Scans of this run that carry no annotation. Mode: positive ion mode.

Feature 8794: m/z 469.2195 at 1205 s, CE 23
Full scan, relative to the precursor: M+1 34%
# ABUNDANT, > 33 %
469.219
# LOW ABUNDANCE, ≤ 8 %
133.890 165.836 171.046 343.273 372.180 390.814

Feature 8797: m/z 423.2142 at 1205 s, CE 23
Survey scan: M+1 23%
# ABUNDANT, > 33 %
423.214
# LOW ABUNDANCE, ≤ 8 %
55.992 64.089 83.081 89.060 131.006 133.086 223.967 228.970 355.768 363.790

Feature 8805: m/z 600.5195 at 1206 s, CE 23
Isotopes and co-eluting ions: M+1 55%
# ABUNDANT, > 33 %
64.932 79.950 91.964 110.096 114.142 121.877 201.217 224.885 228.962 262.069 407.341 415.254

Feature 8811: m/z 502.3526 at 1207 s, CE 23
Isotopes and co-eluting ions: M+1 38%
# ABUNDANT, > 33 %
228.961 228.973 281.052 299.062 309.120 327.351 415.037 502.350

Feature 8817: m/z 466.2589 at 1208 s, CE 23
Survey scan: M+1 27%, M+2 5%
# ABUNDANT, > 33 %
188.969 228.964 243.968 277.956 339.669 365.450 381.164 415.441

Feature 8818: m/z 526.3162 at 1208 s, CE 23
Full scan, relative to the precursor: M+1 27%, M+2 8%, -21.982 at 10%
# ABUNDANT, > 33 %
441.225
# LESS ABUNDANT, 8–33 %
89.060 107.967 327.202
# LOW ABUNDANCE, ≤ 8 %
69.928 75.902 80.948 187.085 257.727 280.344 329.700 415.173 420.215 474.546

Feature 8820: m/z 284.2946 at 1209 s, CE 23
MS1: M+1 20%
# ABUNDANT, > 33 %
284.295

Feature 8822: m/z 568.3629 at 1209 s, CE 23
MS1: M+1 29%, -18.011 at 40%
# ABUNDANT, > 33 %
483.271
# LESS ABUNDANT, 8–33 %
228.964 372.298 374.654 474.175 516.060

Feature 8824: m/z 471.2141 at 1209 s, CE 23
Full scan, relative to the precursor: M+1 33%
# ABUNDANT, > 33 %
471.214
# LOW ABUNDANCE, ≤ 8 %
104.893 150.087 230.858 237.134 254.891 324.841 405.321

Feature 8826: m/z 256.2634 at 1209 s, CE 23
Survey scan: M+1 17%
# ABUNDANT, > 33 %
256.263

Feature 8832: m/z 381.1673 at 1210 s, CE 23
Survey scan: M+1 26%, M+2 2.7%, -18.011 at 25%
# ABUNDANT, > 33 %
381.167
# LOW ABUNDANCE, ≤ 8 %
228.968

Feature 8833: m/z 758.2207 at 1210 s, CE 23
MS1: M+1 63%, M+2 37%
# ABUNDANT, > 33 %
281.051 299.062 355.070 359.028 415.037 429.088 503.108
# LESS ABUNDANT, 8–33 %
149.045 167.056 221.084 228.967 239.096 295.104 341.019 758.221
# LOW ABUNDANCE, ≤ 8 %
120.134 225.043 409.722 418.998

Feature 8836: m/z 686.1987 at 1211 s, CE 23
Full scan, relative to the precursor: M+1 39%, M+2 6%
# ABUNDANT, > 33 %
357.068 429.089 430.088 431.086
# LESS ABUNDANT, 8–33 %
221.085 239.095 355.070 356.071 359.029 361.026 686.199
# LOW ABUNDANCE, ≤ 8 %
77.966 99.977 144.075 156.173 206.907 223.082 225.043 283.051

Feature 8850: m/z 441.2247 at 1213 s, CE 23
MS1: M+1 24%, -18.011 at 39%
# ABUNDANT, > 33 %
441.224
# LOW ABUNDANCE, ≤ 8 %
441.191 441.297

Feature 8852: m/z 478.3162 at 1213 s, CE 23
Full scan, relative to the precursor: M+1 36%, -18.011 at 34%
# ABUNDANT, > 33 %
101.120 108.853 149.913 203.894 309.024 369.305

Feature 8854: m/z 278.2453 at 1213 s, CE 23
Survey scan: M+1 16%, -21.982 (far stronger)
# ABUNDANT, > 33 %
278.245
# LESS ABUNDANT, 8–33 %
58.279 60.188 107.599 154.735 166.607 190.720

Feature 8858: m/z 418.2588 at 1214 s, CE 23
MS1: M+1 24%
# ABUNDANT, > 33 %
59.066 81.093 202.089 228.965 418.258

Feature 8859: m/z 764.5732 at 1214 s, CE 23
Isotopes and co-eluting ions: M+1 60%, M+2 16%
# ABUNDANT, > 33 %
102.128
# LESS ABUNDANT, 8–33 %
607.390 663.452
# LOW ABUNDANCE, ≤ 8 %
85.101 132.146 135.108 142.945 180.072 228.967 467.373

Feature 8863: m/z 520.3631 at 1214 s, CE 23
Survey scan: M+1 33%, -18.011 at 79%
# ABUNDANT, > 33 %
130.085 227.936 228.961 266.902 398.034 467.077 493.516

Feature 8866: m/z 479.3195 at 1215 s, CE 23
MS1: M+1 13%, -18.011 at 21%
# ABUNDANT, > 33 %
53.073 70.925 83.866 98.126 220.132 349.133 372.958

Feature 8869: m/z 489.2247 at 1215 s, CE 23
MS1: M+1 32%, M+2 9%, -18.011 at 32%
# ABUNDANT, > 33 %
489.224
# LOW ABUNDANCE, ≤ 8 %
96.015 377.189 433.251

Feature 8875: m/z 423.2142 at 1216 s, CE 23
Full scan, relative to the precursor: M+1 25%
# ABUNDANT, > 33 %
423.214
# LOW ABUNDANCE, ≤ 8 %
58.034 113.066 127.864 158.116 176.049 228.967 255.142 363.790 366.400 381.802

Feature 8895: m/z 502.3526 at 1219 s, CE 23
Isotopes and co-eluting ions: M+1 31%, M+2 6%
# ABUNDANT, > 33 %
202.078 228.969 299.062
# LESS ABUNDANT, 8–33 %
91.128 203.084 253.831 281.052 287.340 397.851 401.231 402.265 415.040 502.353

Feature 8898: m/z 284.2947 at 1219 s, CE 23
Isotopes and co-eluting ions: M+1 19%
# ABUNDANT, > 33 %
284.295
# LOW ABUNDANCE, ≤ 8 %
202.078

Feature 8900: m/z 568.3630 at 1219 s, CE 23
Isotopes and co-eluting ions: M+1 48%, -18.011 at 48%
# ABUNDANT, > 33 %
202.078 483.272
# LESS ABUNDANT, 8–33 %
83.113 115.154 163.103 164.996 196.010 203.083 224.757 307.033 308.007 437.130 461.183

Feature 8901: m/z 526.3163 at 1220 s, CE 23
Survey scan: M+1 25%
# ABUNDANT, > 33 %
202.078 441.225
# LESS ABUNDANT, 8–33 %
107.967 228.967 327.200
# LOW ABUNDANCE, ≤ 8 %
89.060 99.035

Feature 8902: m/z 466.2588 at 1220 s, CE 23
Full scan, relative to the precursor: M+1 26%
# ABUNDANT, > 33 %
202.079 381.165
# LESS ABUNDANT, 8–33 %
64.912 133.822

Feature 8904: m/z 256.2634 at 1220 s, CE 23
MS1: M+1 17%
# ABUNDANT, > 33 %
256.263

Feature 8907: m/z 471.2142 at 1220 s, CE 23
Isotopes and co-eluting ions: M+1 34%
# ABUNDANT, > 33 %
471.214
# LOW ABUNDANCE, ≤ 8 %
61.928 64.074 65.052 153.999 190.007 199.857 211.770 241.243 397.118 405.322 464.967

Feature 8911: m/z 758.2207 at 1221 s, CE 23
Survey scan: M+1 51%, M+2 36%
# ABUNDANT, > 33 %
281.051 299.062 355.070 359.029 415.037 429.089 503.107
# LESS ABUNDANT, 8–33 %
149.045 167.056 221.085 225.043 239.095 341.019 758.223
# LOW ABUNDANCE, ≤ 8 %
126.107 201.814 228.961 265.208

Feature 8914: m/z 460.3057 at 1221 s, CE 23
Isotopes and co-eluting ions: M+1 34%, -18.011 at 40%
# ABUNDANT, > 33 %
113.845 116.068 229.984 295.747 378.456 399.809 460.303

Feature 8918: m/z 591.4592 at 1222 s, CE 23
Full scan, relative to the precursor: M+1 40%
# ABUNDANT, > 33 %
591.458
# LOW ABUNDANCE, ≤ 8 %
425.363

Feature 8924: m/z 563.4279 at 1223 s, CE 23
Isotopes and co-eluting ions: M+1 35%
# ABUNDANT, > 33 %
563.427
# LOW ABUNDANCE, ≤ 8 %
397.332

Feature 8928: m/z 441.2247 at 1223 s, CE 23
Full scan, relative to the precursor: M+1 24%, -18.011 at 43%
# ABUNDANT, > 33 %
441.224
# LOW ABUNDANCE, ≤ 8 %
441.190 441.297

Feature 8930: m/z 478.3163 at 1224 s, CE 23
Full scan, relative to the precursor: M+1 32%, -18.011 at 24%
# ABUNDANT, > 33 %
69.952 121.135 143.931 228.965 290.122 312.786 411.268

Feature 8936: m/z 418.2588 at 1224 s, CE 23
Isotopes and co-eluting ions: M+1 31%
# ABUNDANT, > 33 %
54.993 104.139 137.941 149.171 257.203 301.288 324.161 392.107

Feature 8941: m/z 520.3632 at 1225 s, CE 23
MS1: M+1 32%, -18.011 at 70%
# ABUNDANT, > 33 %
70.007 90.977 126.996 228.967 243.734 452.670

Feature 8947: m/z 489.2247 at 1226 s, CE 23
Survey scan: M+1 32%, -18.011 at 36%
# ABUNDANT, > 33 %
489.224
# LOW ABUNDANCE, ≤ 8 %
377.188 433.249

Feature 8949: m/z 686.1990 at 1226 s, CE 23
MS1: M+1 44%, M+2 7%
# ABUNDANT, > 33 %
355.069 357.067 429.089 430.090 431.086
# LESS ABUNDANT, 8–33 %
225.043 239.095 268.842 299.062 341.017 343.016 356.070 359.028 360.030 361.027 491.057 686.201
# LOW ABUNDANCE, ≤ 8 %
120.060 267.016

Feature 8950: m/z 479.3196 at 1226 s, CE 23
# ABUNDANT, > 33 %
241.946 285.300 288.961 411.209 469.895

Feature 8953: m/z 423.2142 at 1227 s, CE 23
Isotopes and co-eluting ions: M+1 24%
# ABUNDANT, > 33 %
423.214
# LOW ABUNDANCE, ≤ 8 %
57.084 89.060 105.924 133.086 202.089 228.961 320.980 363.790 367.049

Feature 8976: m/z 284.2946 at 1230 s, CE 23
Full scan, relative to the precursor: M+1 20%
# ABUNDANT, > 33 %
284.295

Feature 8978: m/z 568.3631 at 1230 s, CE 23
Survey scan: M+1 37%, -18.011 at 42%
# ABUNDANT, > 33 %
483.271
# LESS ABUNDANT, 8–33 %
86.088 107.967 228.968 229.260 402.289 446.785 469.552

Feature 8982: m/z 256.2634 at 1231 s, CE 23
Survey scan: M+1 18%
# ABUNDANT, > 33 %
256.263

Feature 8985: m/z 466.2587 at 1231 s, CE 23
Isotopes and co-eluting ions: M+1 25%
# ABUNDANT, > 33 %
118.991 215.803 228.962 381.168

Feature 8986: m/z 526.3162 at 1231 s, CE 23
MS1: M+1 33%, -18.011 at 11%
# ABUNDANT, > 33 %
441.225
# LESS ABUNDANT, 8–33 %
107.967 176.802 380.719 442.229
# LOW ABUNDANCE, ≤ 8 %
70.104 246.080 340.407

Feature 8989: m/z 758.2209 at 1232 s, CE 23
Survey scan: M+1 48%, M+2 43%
# ABUNDANT, > 33 %
281.051 299.062 355.069 359.028 415.037 429.089 503.107
# LESS ABUNDANT, 8–33 %
149.045 221.085 225.044 239.095 295.104 299.082 341.019 758.219
# LOW ABUNDANCE, ≤ 8 %
167.056 369.121 475.004 563.075 568.392

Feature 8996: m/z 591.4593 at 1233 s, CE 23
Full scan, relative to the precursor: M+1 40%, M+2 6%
# ABUNDANT, > 33 %
591.459

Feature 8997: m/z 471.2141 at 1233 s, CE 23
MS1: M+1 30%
# ABUNDANT, > 33 %
471.214
# LOW ABUNDANCE, ≤ 8 %
68.079 99.997 105.054 122.897 237.133 405.323

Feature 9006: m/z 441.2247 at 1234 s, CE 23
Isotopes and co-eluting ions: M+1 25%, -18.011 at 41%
# ABUNDANT, > 33 %
441.225
# LOW ABUNDANCE, ≤ 8 %
202.078

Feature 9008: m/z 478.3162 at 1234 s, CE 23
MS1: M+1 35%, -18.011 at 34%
# ABUNDANT, > 33 %
202.078 228.964
# LESS ABUNDANT, 8–33 %
60.004 126.155 155.984 174.017 184.998 298.840 350.738 395.462

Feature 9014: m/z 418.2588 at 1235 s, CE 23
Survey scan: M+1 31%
# ABUNDANT, > 33 %
202.077
# LESS ABUNDANT, 8–33 %
74.079 81.917 98.060 113.887 149.808 182.027 203.081 221.760 228.969 289.818 418.257

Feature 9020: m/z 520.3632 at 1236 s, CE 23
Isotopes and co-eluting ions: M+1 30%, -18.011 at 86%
# ABUNDANT, > 33 %
59.955 61.992 116.101 161.818 228.960 438.509

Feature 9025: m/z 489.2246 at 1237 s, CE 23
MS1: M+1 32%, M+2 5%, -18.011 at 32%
# ABUNDANT, > 33 %
489.224
# LOW ABUNDANCE, ≤ 8 %
377.187 433.250

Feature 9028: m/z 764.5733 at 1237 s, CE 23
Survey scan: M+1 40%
# ABUNDANT, > 33 %
102.128
# LESS ABUNDANT, 8–33 %
607.392 663.454
# LOW ABUNDANCE, ≤ 8 %
85.101 124.040 252.288 491.372 551.330 630.358 764.575

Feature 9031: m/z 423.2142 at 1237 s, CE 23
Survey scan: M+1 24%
# ABUNDANT, > 33 %
423.214
# LOW ABUNDANCE, ≤ 8 %
89.060 182.810 188.169 228.965 363.790 373.032 381.800

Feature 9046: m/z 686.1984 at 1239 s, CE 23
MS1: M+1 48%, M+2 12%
# ABUNDANT, > 33 %
355.070 357.067 429.089 430.088 431.086
# LESS ABUNDANT, 8–33 %
73.047 221.085 239.095 269.780 301.077 343.014 356.072 359.029 360.028 361.026 625.363 686.200
# LOW ABUNDANCE, ≤ 8 %
133.030 200.806 210.874 240.094 323.128

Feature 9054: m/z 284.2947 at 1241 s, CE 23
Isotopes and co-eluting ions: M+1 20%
# ABUNDANT, > 33 %
284.295

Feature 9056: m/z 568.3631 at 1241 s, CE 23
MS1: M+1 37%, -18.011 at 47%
# ABUNDANT, > 33 %
483.272
# LESS ABUNDANT, 8–33 %
66.040 75.935 142.121 228.966 262.776

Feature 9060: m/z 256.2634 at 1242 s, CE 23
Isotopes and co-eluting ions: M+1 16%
# ABUNDANT, > 33 %
256.263

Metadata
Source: Homo sapiens
Mass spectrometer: Thermo Orbitrap Exploris 240
Strain: HFF-hTERT fibroblasts
Treatment: mock infection
Material: cultured fibroblast cells
Time: 72 hours post infection
Sample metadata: sample source: Primary human fibroblast cells (HFF); infection status: Uninfected
Dataset: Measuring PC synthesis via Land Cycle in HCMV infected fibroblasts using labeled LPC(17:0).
